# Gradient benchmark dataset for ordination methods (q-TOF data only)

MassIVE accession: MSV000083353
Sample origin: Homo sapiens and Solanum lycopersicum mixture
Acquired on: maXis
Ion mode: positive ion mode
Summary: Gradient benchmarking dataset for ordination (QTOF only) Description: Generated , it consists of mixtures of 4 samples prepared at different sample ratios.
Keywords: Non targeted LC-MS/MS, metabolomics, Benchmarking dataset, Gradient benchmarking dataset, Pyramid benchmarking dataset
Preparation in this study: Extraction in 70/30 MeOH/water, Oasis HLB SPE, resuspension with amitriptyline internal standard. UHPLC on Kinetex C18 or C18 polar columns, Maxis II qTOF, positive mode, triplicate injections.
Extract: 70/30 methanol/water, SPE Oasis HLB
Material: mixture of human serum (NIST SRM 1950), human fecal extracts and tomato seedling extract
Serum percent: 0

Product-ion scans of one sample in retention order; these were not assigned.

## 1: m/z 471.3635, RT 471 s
strong (>30%): 321.277
medium (5-30%): 151.073 161.131 173.056 213.088 243.053 261.067 322.280 469.288 469.334

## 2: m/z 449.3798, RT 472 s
strong (>30%): 191.106
medium (5-30%): 151.075 152.082 164.082 189.090 192.110
weak (<5%): 135.081 165.086 203.106 430.341

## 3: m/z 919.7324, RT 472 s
strong (>30%): 471.344
medium (5-30%): 470.336 472.348
weak (<5%): 321.278 469.330 473.349

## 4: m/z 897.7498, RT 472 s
strong (>30%): 431.352
medium (5-30%): 151.074 177.091 191.106 221.117 413.342 432.355
weak (<5%): 205.121 231.138 433.357

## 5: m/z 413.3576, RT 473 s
strong (>30%): 151.075 177.090 191.106 205.122
medium (5-30%): 152.077 176.082 189.091 192.111 203.107 217.121

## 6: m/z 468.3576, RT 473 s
strong (>30%): 151.076 321.278
medium (5-30%): 177.091 189.057 191.105 192.114 213.091 217.125 243.055 431.341

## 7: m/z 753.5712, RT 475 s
strong (>30%): 592.436 593.439
medium (5-30%): 165.091 594.447 610.444 611.448
weak (<5%): 328.152 471.348 592.350 717.526

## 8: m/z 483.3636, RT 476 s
strong (>30%): 319.262 320.265
medium (5-30%): 93.075 149.127 165.090 166.092 231.173 321.271 397.273 481.361

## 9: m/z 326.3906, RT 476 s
strong (>30%): 186.222
medium (5-30%): 121.101 137.058 184.200 187.200 187.222
weak (<5%): 135.114 282.281

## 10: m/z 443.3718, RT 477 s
strong (>30%): 165.091
medium (5-30%): 137.095 147.115 166.093 179.069
weak (<5%): 109.098 149.100 159.115 205.122 215.176

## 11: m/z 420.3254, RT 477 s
strong (>30%): 136.074 165.054
medium (5-30%): 91.052 118.066 123.045 123.118 135.115 137.076 147.043 182.080

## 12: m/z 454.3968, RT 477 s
strong (>30%): 173.107
medium (5-30%): 137.059 174.114 187.148 190.131
weak (<5%): 139.081 151.078 161.130 191.140 389.331

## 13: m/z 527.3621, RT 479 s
strong (>30%): 165.091
medium (5-30%): 164.083 166.092 191.104 205.123 428.363 429.372
weak (<5%): 119.084 137.093 219.137

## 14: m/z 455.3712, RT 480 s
strong (>30%): 173.108 187.147 201.164 203.180
medium (5-30%): 163.147 174.110 189.162 191.176 215.182 247.172

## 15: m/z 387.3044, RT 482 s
strong (>30%): 151.076 191.106
medium (5-30%): 135.083 163.110 173.098 175.110 176.083 177.091 189.125 205.123

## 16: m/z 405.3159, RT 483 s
strong (>30%): 151.075
medium (5-30%): 152.078 191.106
weak (<5%): 123.080 150.068 177.090 205.122

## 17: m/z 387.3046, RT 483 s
strong (>30%): 151.076 191.106
medium (5-30%): 163.112 173.095 175.111 176.081 177.091 189.129 192.109 205.121

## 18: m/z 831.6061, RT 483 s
strong (>30%): 426.274 427.282
medium (5-30%): 428.283 828.544 829.556
weak (<5%): 277.210 429.294 574.327

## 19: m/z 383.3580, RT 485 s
strong (>30%): 160.097 173.107
medium (5-30%): 121.099 131.089 151.075 174.113 187.124 229.169 285.169 381.328

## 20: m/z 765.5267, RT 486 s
strong (>30%): 109.098 168.046 307.247 374.124 397.219 472.279 483.380 606.412 707.484

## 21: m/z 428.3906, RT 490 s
strong (>30%): 85.028 151.075 165.092 177.092 191.107 205.122 311.293
medium (5-30%): 135.080 149.095 203.103

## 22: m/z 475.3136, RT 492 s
strong (>30%): 251.047 307.109 363.172
medium (5-30%): 143.088 147.116 165.089 203.102 252.050 308.113 364.180

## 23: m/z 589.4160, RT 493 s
strong (>30%): 531.386 558.033
medium (5-30%): 197.082 223.070 241.068 277.208 335.199 531.314 532.389 587.422

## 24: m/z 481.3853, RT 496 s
strong (>30%): 205.120 225.090 315.231 319.260 321.280 397.304 398.316 451.359 479.315 479.348

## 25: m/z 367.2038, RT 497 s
strong (>30%): 116.972 148.961 173.010 174.990 176.985 177.005 189.005
medium (5-30%): 142.999 170.994 191.002

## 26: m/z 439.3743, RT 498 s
strong (>30%): 189.165 191.178 203.179
medium (5-30%): 107.085 109.101 133.100 147.117 161.132 175.147 201.163

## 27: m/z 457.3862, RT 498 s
strong (>30%): 191.179 203.179
medium (5-30%): 121.101 133.099 135.116 147.113 163.150 189.164 204.182 249.183

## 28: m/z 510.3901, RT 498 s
strong (>30%): 142.025 147.116 161.133 369.352
medium (5-30%): 109.099 135.115 159.115 175.146 215.179 283.268

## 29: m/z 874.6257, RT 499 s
strong (>30%): 464.283
medium (5-30%): 126.022 229.163 339.267 357.279 465.284 466.275 820.572
weak (<5%): 175.145 354.160

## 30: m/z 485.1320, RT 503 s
strong (>30%): 165.090 183.062 189.167 283.056 321.279 482.360 482.396 483.284 483.344
medium (5-30%): 175.080

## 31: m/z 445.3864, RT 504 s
strong (>30%): 165.091
medium (5-30%): 137.096 166.093 177.092 189.087 191.106 203.105
weak (<5%): 149.096 204.111 443.329

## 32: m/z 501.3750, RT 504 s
strong (>30%): 499.369
medium (5-30%): 148.117 177.052 198.049 213.156 221.152 268.974 290.077 398.732 430.235

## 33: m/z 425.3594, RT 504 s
strong (>30%): 149.095 165.092 189.091 203.106
medium (5-30%): 109.101 144.079 177.090 191.105 204.109 217.127

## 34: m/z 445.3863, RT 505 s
strong (>30%): 165.091
medium (5-30%): 137.096 166.094 177.091 203.107
weak (<5%): 149.096 189.091 191.107 204.111 231.138

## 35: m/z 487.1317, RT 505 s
strong (>30%): 485.114 485.360
weak (<5%): 165.088 321.276 484.349

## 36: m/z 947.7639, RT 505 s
strong (>30%): 485.360
medium (5-30%): 484.352 486.363
weak (<5%): 487.366

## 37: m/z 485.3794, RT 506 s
strong (>30%): 165.090 321.271 322.282 464.342
medium (5-30%): 175.113 192.108 302.063 482.334 482.371 483.367

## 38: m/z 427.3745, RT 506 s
strong (>30%): 165.091 189.090 203.107
medium (5-30%): 137.096 149.095 151.075 166.095 177.091 204.110 217.122

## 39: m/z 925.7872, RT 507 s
strong (>30%): 165.091 427.356
medium (5-30%): 166.094 203.107 428.360 445.369 485.358
weak (<5%): 191.105 429.366 446.371

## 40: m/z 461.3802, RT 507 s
strong (>30%): 165.090 203.107
medium (5-30%): 149.095 166.094 178.098 191.071 191.105 205.122 225.040 229.125

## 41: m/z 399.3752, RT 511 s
strong (>30%): 135.080 175.112
medium (5-30%): 115.965 117.957 133.974 136.081 148.962 149.984 161.092 189.128

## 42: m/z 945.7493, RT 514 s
strong (>30%): 484.354 485.362
medium (5-30%): 321.280 481.358 483.342 486.369
weak (<5%): 227.102 482.356 487.364

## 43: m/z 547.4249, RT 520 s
strong (>30%): 311.189 329.200
medium (5-30%): 293.180 312.192 330.207
weak (<5%): 182.052 313.196 545.361 545.403

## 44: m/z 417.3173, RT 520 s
strong (>30%): 165.091
medium (5-30%): 137.095 149.095 164.083 166.094 177.091 191.107 203.106 205.122 400.296

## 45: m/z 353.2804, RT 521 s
strong (>30%): 131.000 142.999 170.996 171.032 174.990 185.010 189.006 191.002 199.025 203.021

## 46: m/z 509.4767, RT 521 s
strong (>30%): 121.100 135.116 149.131 219.210 237.222
medium (5-30%): 107.086 139.110 142.026 163.149 256.264

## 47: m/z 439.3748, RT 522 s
strong (>30%): 189.163 191.179 203.179
medium (5-30%): 133.100 135.115 147.117 186.064 204.183 205.194 277.214

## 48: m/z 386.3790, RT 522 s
strong (>30%): 116.105 252.269 270.278 368.349
medium (5-30%): 240.266 253.270 271.277 350.336 351.334 369.354

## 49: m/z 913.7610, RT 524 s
strong (>30%): 191.180 203.179 249.183 411.363 439.357
medium (5-30%): 163.148 189.164 192.180 412.364 440.361

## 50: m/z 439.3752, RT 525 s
strong (>30%): 189.164 191.179 203.179
medium (5-30%): 121.101 133.100 135.116 147.117 201.164 204.182 205.194

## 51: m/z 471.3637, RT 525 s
strong (>30%): 133.101 136.079 175.152 203.180 321.273 469.321
medium (5-30%): 161.123 189.162 227.193 228.064

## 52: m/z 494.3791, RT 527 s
strong (>30%): 322.348 340.357
medium (5-30%): 155.007 183.117 322.303 323.347 341.357 420.330
weak (<5%): 324.351 477.341

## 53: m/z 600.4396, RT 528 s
strong (>30%): 157.101 159.116 165.091 171.115 185.133 203.144 221.154 233.155 303.194 352.238

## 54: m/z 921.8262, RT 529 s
strong (>30%): 203.181 217.195 425.379 426.383 443.391
medium (5-30%): 147.117 189.166 207.174 407.366 444.391

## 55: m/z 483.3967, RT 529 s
strong (>30%): 189.162 425.382 481.363
medium (5-30%): 107.084 109.097 133.103 165.090 177.164 207.174 217.191

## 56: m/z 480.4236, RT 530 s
strong (>30%): 85.028 144.103 145.102 151.108 191.108 321.277 333.220 477.329
medium (5-30%): 345.245 451.350

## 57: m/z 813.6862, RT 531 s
strong (>30%): 353.264 483.380 484.380
medium (5-30%): 184.073 354.270 471.339 481.368 485.370 810.559 811.558

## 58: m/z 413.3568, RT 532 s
strong (>30%): 151.075 191.107 205.122
medium (5-30%): 109.100 152.078 165.090 177.093 189.090 219.137 331.215

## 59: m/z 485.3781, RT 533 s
strong (>30%): 321.278 483.343
medium (5-30%): 147.119 183.077 197.077 203.069 223.093 322.277 482.369 483.247

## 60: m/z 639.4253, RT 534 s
strong (>30%): 177.090 311.154 547.348 548.341 621.392 622.392
medium (5-30%): 261.144 311.190 351.192 637.453

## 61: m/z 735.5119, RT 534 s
strong (>30%): 184.074 677.485 733.478
medium (5-30%): 149.097 180.107 181.120 185.082 235.088 329.199 349.230

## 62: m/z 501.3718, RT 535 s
strong (>30%): 136.054 499.375
medium (5-30%): 107.085 149.132 212.068 220.217 266.157 424.266 498.366

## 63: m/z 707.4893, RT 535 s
strong (>30%): 582.377 583.384
medium (5-30%): 151.075 385.271 584.391
weak (<5%): 184.071 191.106 205.126 263.237 328.164

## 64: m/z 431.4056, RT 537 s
strong (>30%): 149.096 189.127
medium (5-30%): 150.098 175.112 190.131
weak (<5%): 174.104 203.143

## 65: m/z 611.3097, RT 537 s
strong (>30%): 478.251 517.264 533.248 549.253 551.265 552.264 561.253 593.277 594.281 609.266

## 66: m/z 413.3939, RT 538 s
strong (>30%): 149.096 189.127
medium (5-30%): 150.099 174.104 175.111 190.130 203.143
weak (<5%): 121.101

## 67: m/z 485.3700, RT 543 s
strong (>30%): 321.277 322.280 483.346
medium (5-30%): 150.996 165.088 169.035 171.077 226.164 283.262 482.365

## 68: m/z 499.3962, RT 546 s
strong (>30%): 121.106 145.101 175.142 217.059 235.098 273.225 469.352 470.362 483.325 497.360

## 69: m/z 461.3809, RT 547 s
strong (>30%): 165.091
medium (5-30%): 149.095 163.111 164.083 166.095 177.091 191.107 205.122 444.360
weak (<5%): 137.096

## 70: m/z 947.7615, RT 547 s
strong (>30%): 484.352 485.359
medium (5-30%): 483.345 486.364 487.362

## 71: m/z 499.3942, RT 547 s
strong (>30%): 165.090 207.205 235.150 238.195 321.275 363.281 480.372 483.344 497.317 497.359

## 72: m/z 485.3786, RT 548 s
strong (>30%): 321.277
medium (5-30%): 322.280 483.350 483.374
weak (<5%): 186.065 323.283 483.298

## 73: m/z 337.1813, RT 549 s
strong (>30%): 140.985 161.012 174.990 189.006 191.001
medium (5-30%): 130.999 143.001 157.014 169.018 183.030

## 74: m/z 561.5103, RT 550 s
strong (>30%): 95.084 109.101 133.100 147.117 149.132 161.133 175.148 245.227 263.237 559.396

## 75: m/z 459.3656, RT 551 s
strong (>30%): 165.091
medium (5-30%): 135.116 137.096 163.109 166.094 175.109 177.092 203.106 205.122 337.206

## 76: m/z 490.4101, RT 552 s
strong (>30%): 206.082 224.091
medium (5-30%): 134.058 153.126 178.086 192.051 207.086 225.102 428.359 457.338

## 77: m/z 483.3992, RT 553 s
strong (>30%): 481.363
medium (5-30%): 135.117 187.029 225.082 259.165 321.276 335.261 399.324 400.320 451.372

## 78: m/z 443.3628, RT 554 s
strong (>30%): 149.096
medium (5-30%): 121.100 146.060 150.099 159.093 165.091 188.071
weak (<5%): 189.072 205.101 339.223

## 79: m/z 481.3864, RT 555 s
strong (>30%): 149.099 321.277 399.318 451.353 452.362 465.332
medium (5-30%): 119.084 165.088 333.231 479.351

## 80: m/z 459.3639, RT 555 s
strong (>30%): 149.096 165.091 457.353
medium (5-30%): 107.084 121.100 133.103 166.092 203.180 205.124 231.139

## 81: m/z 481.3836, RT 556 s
strong (>30%): 451.357 452.358
medium (5-30%): 109.102 123.041 147.114 187.073 321.275 333.240 465.352 479.320

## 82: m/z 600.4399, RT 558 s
strong (>30%): 221.155 337.205
medium (5-30%): 145.101 157.098 165.090 171.114 319.192 338.206 352.244 355.216

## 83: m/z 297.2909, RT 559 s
strong (>30%): 93.069 95.085 97.065 107.084 109.100 111.079 121.100 135.116 149.132 247.240

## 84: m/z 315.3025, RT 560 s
strong (>30%): 93.069 95.084 97.065 97.101 107.085 111.080 121.101 135.116 149.133 247.243

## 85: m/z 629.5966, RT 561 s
strong (>30%): 247.242 265.252 297.279
medium (5-30%): 121.100 135.116 149.132 163.147 248.245 266.256 298.282

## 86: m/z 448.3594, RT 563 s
strong (>30%): 136.074 165.054 182.081
medium (5-30%): 119.049 123.044 124.047 137.079 147.044 165.092 183.081

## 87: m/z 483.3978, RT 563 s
strong (>30%): 187.039 453.368 481.366
medium (5-30%): 121.100 149.100 203.179 214.121 288.213 321.276 454.383

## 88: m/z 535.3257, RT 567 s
strong (>30%): 173.098 247.170 257.077 281.172 311.223 517.415
medium (5-30%): 218.124 225.169 413.266 518.422

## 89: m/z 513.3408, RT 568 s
strong (>30%): 197.080 256.263 283.265
medium (5-30%): 135.119 177.168 191.179 205.090 228.231 231.107 257.265

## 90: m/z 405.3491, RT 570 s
strong (>30%): 165.090
medium (5-30%): 109.102 122.071 137.093 151.074 164.085 166.093 205.117 319.194 403.284

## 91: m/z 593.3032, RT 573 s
strong (>30%): 138.054 171.116 173.116 189.005 197.132 213.125 260.236 490.267 533.248 534.255

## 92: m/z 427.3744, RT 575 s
strong (>30%): 119.084 133.102 147.117 159.116 161.130 175.150 189.163 201.162 215.180 409.345

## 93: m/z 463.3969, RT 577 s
strong (>30%): 149.096 165.091
medium (5-30%): 166.094 177.091 191.107 203.107 205.122 219.139 231.140 427.359

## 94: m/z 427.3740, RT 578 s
strong (>30%): 165.091
medium (5-30%): 149.096 163.112 166.094 175.111 177.091 191.106 203.106 205.123 219.138

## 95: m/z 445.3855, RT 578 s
strong (>30%): 165.091
medium (5-30%): 149.096 163.112 166.095 177.092 191.106 203.107 205.122 219.138 231.138

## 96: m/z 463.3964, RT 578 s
strong (>30%): 165.091
medium (5-30%): 149.095 163.111 166.094 177.091 191.107 203.107 205.123 231.138 427.358

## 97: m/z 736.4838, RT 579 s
strong (>30%): 165.091 179.048 233.059 308.091
medium (5-30%): 162.022 166.091 309.093
weak (<5%): 180.051 181.049 310.089

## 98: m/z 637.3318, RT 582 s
strong (>30%): 337.023 393.085 525.182 581.242 582.248
medium (5-30%): 147.116 239.047 394.088 469.117 526.182

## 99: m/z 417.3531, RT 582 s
strong (>30%): 161.132 255.211 273.223
medium (5-30%): 107.085 147.117 159.116 162.135 173.131 227.183 274.227

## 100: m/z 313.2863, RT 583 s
strong (>30%): 95.085 107.083 109.100 123.115 133.100 141.127 147.117 245.224 253.254
medium (5-30%): 169.161
